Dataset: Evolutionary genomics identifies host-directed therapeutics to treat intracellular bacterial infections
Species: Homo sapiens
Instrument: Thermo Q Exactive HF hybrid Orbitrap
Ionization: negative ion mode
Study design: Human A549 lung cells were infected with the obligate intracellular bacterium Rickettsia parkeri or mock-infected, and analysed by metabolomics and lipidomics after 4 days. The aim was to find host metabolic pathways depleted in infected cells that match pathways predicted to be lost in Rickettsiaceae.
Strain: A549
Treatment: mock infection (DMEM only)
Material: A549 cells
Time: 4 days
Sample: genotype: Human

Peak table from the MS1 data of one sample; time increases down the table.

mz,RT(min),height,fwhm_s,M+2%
78.9590,8.78,1.2e6,3,-
347.0183,8.78,1.0e6,4,14
244.0227,8.78,1.0e6,4,-
293.0991,8.78,7.5e5,3,-
286.9738,8.78,7.4e5,5,-
338.0259,8.78,5.4e5,5,-
129.0386,8.78,3.6e5,3,-
168.0276,8.78,1.9e5,6,-
289.9926,8.78,1.9e5,5,-
156.0666,8.78,1.9e5,3,-
517.0162,8.78,1.6e5,4,-
205.0352,8.78,1.5e5,7,-
337.0628,8.78,1.5e5,5,-
243.9440,8.78,1.3e5,4,-
231.9960,8.78,1.1e5,3,-
216.0988,8.78,1.1e5,4,-
245.9421,8.78,1.1e5,4,-
232.9313,8.78,9.1e5,21,-
245.9705,8.78,6.7e5,6,-
266.0046,8.78,2.8e5,6,-
369.0000,8.78,1.6e5,5,-
188.9417,8.78,1.4e5,10,-
145.5496,8.78,1.3e5,4,-
146.5440,8.78,1.1e5,4,-
249.9423,8.78,1.1e5,10,-
521.0350,8.78,1.0e5,5,-
286.1883,8.79,3.1e5,5,-
101.0244,8.79,1.3e5,26,-
444.9951,8.79,1.1e5,5,-
187.9417,8.80,1.2e6,18,-
149.0993,8.80,1.8e5,2,-
404.1421,8.80,1.2e5,2,-
365.0490,8.80,9.2e5,4,-
229.9371,8.80,4.6e5,22,-
243.0274,8.80,3.7e5,3,-
389.0967,8.80,1.7e5,3,-
235.9418,8.80,1.7e5,5,-
233.9357,8.80,1.7e5,23,-
267.1461,8.81,2.2e5,3,-
194.9464,8.81,1.1e5,18,-
131.0825,8.81,1.0e5,4,-
219.0985,8.82,9.0e5,4,-
174.0882,8.82,3.3e5,3,-
421.0658,8.82,3.2e5,3,-
233.9298,8.82,2.4e5,18,-
116.0352,8.82,1.8e5,24,-
387.0812,8.82,1.3e5,2,-
236.0152,8.82,1.3e5,3,-
297.9420,8.82,1.3e5,6,-
186.9338,8.82,1.3e5,17,-
404.0942,8.82,9.9e4,2,-
175.0723,8.82,9.2e5,4,-
288.9497,8.82,1.4e5,7,-
345.0706,8.82,1.3e5,2,-
61.9882,8.83,1.2e6,3,-
349.0541,8.83,2.9e5,3,-
326.1094,8.83,1.8e5,3,-
355.1360,8.83,1.7e5,3,-
236.9782,8.84,2.3e5,6,-
165.0403,8.85,5.5e5,13,-
164.9569,8.85,2.7e5,12,-
277.0329,8.85,2.4e5,4,-
268.9156,8.85,1.8e5,6,-
228.0989,8.85,1.7e5,3,-
292.1667,8.85,1.3e5,3,-
180.9730,8.85,1.1e5,10,-
192.9286,8.85,2.3e5,21,-
272.9922,8.85,1.7e5,6,-
202.0833,8.85,1.4e5,3,-
124.0403,8.85,1.0e5,59,-
264.8818,8.85,1.0e5,11,-
136.8629,8.86,1.2e6,13,-
242.0518,8.86,1.0e6,5,-
394.1120,8.86,3.2e5,3,-
102.9487,8.86,2.9e5,21,-
293.0491,8.86,2.9e5,6,-
138.8600,8.86,1.9e5,15,-
161.0454,8.86,1.1e5,6,-
258.9158,8.87,1.7e5,12,-
320.0915,8.87,2.4e5,2,-
282.0361,8.87,2.2e5,4,-
313.9734,8.87,2.0e5,4,-
384.0468,8.87,1.4e5,3,-
89.0244,8.88,1.3e6,12,-
87.0087,8.88,3.5e5,62,-
196.8943,8.88,2.0e5,13,-
312.0256,8.88,2.0e5,4,-
523.1548,8.88,1.1e5,3,-
478.0967,8.89,2.2e5,10,-
98.9068,8.89,1.2e5,10,-
406.0756,8.89,1.2e5,5,-
78.9590,8.90,3.9e5,4,-
188.9330,8.90,2.2e5,21,-
376.0861,8.90,1.2e5,4,-
346.0721,8.90,9.8e4,6,-
344.0754,8.90,3.0e5,8,-
371.0942,8.90,1.1e5,6,-
144.9432,8.90,1.1e5,20,-
408.0236,8.91,1.0e5,4,-
258.1824,8.92,1.1e5,3,-
